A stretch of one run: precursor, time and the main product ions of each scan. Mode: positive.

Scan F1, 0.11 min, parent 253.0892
59.0612 100
108.9268 25
116.9682 49
126.9372 5
132.9631 8
168.9840 17
193.0027 3
195.0362 44

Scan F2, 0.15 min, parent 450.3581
59.0612 58
60.0816 100
71.0864 7
95.8580 7
104.9422 5
149.0235 35
150.0264 7
193.9317 6

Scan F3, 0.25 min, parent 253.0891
59.0612 100
108.9269 22
116.9682 42
126.9370 7
132.9634 7
150.9557 3
168.9840 17
195.0361 41
211.0317 2

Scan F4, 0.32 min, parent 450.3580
59.0612 60
60.0816 100
134.0430 6
149.0233 22

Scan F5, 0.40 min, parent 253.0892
59.0612 100
108.9269 27
116.9683 46
126.9371 5
132.9632 7
168.9840 15
195.0361 42

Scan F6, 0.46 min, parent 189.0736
72.0453 4
88.0220 9
89.0259 6
90.0178 8
93.0581 11
106.0656 27
106.9049 6
149.0235 100
171.1581 5
189.0732 78

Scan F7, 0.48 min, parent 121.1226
53.0031 32
53.9611 15
59.0500 38
60.0453 35
60.0532 21
62.9299 75
71.0826 16
92.0220 76
93.0453 100
103.0625 20

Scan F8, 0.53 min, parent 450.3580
53.9930 5
59.0613 49
60.0816 100
63.0806 6
71.0864 11
134.9561 7
149.0230 25
150.0265 9

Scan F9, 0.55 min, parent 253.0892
59.0613 100
98.9848 2
108.9269 23
116.9682 49
126.9371 4
132.9632 9
168.9839 14
195.0363 43

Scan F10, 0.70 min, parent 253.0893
59.0613 100
108.9269 22
116.9683 42
126.9374 4
132.9632 8
168.9838 20
195.0362 42

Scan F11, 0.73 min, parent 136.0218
59.0501 1
92.0233 1
94.0659 5
114.0157 1
136.0217 100

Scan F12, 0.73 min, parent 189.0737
56.0448 3
70.0659 5
88.0222 6
90.0179 15
93.0577 6
106.0657 22
119.0274 7
121.0280 4
149.0234 100
181.7986 4
189.0729 75

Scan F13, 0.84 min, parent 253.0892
59.0612 100
108.9269 24
116.9684 46
126.9371 4
132.9634 7
168.9838 13
195.0362 39

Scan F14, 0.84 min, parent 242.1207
61.0052 1
73.0178 2
98.9756 14
106.0655 33
116.9859 6
196.0796 2
201.1263 2
214.0891 2
242.1204 100

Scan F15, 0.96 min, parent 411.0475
54.9998 4
59.0612 37
62.9167 4
92.0184 6
92.0238 15
217.0182 100
249.9001 5
359.9434 5
385.9041 5
397.1200 4

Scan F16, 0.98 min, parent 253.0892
59.0613 100
108.9269 25
116.9683 43
126.9364 3
132.9632 6
150.9562 2
168.9841 17
193.0034 3
195.0361 40

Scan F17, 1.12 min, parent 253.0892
59.0613 100
108.9270 26
116.9683 38
126.9372 5
132.9628 9
150.9555 2
168.9840 16
193.0033 4
195.0364 43

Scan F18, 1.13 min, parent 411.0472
59.0613 31
80.9485 4
92.0195 18
101.0702 4
148.8183 4
217.0183 100
378.4037 5

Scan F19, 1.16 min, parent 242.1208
58.0660 1
98.9760 15
106.0656 27
116.9862 8
127.9751 2
129.9116 2
134.9967 2
135.1438 2
140.0019 2
158.0126 2
181.0258 2
214.0888 3
242.1206 100

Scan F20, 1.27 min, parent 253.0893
59.0612 100
108.9269 22
116.9682 38
132.9630 7
168.9840 16
193.0021 3
195.0362 43

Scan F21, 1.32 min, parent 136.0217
72.9407 1
88.9370 1
92.0217 3
94.0656 7
116.9679 1
121.0887 2
136.0216 100

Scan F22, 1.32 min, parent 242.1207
70.9199 2
75.0078 1
98.9759 16
106.0656 31
116.9860 10
125.1396 2
134.9960 2
139.8652 2
155.8738 2
196.0795 2
214.0898 3
242.1204 100

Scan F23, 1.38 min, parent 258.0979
106.0652 11
217.0181 100
240.0862 2
258.0973 55

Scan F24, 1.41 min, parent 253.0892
59.0612 100
108.9269 24
116.9683 51
126.9370 2
132.9628 9
150.9557 2
168.9839 19
195.0362 43

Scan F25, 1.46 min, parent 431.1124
85.0654 7
90.9771 5
92.0195 16
116.9683 100
134.9789 4
195.0363 75
237.0831 72
248.1581 3
248.9238 3
341.0390 3

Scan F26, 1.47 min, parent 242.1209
58.9293 2
90.9769 2
98.9759 15
106.0655 23
116.9860 9
158.0123 2
242.1203 100

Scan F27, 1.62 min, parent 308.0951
58.0660 2
114.0665 21
116.9683 70
134.9787 3
195.0362 100
196.0396 3

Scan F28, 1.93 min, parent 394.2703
57.0708 13
58.0660 50
59.0613 11
60.0816 32
140.1435 28
141.1465 4
149.0231 7
150.0269 5
151.0284 4
151.0754 2
177.0915 2
234.1251 4
235.1079 4
260.1644 32
261.1681 3
274.1308 6
317.1867 10
318.1812 57
334.2138 8
349.2119 14
350.2072 100
376.2554 4

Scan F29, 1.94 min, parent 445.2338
59.0612 100
60.0816 17
105.0703 12
120.0810 3
121.0651 3
387.1808 3

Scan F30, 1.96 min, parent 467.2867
50.0291 3
57.0708 43
89.0603 9
133.0858 2
142.1223 2
165.0913 12
181.0612 3
195.0358 3
220.0968 8
250.1191 5
282.1448 100
283.1482 6
366.2023 85
366.2384 2
367.2048 7
374.2448 11
409.1615 5
450.2605 89
451.2611 7

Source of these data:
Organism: Homo sapiens
MS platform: Q-Exactive MS
Study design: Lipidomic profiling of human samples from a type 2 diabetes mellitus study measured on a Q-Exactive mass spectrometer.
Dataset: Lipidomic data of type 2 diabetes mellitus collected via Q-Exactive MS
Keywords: metabolomics
Repository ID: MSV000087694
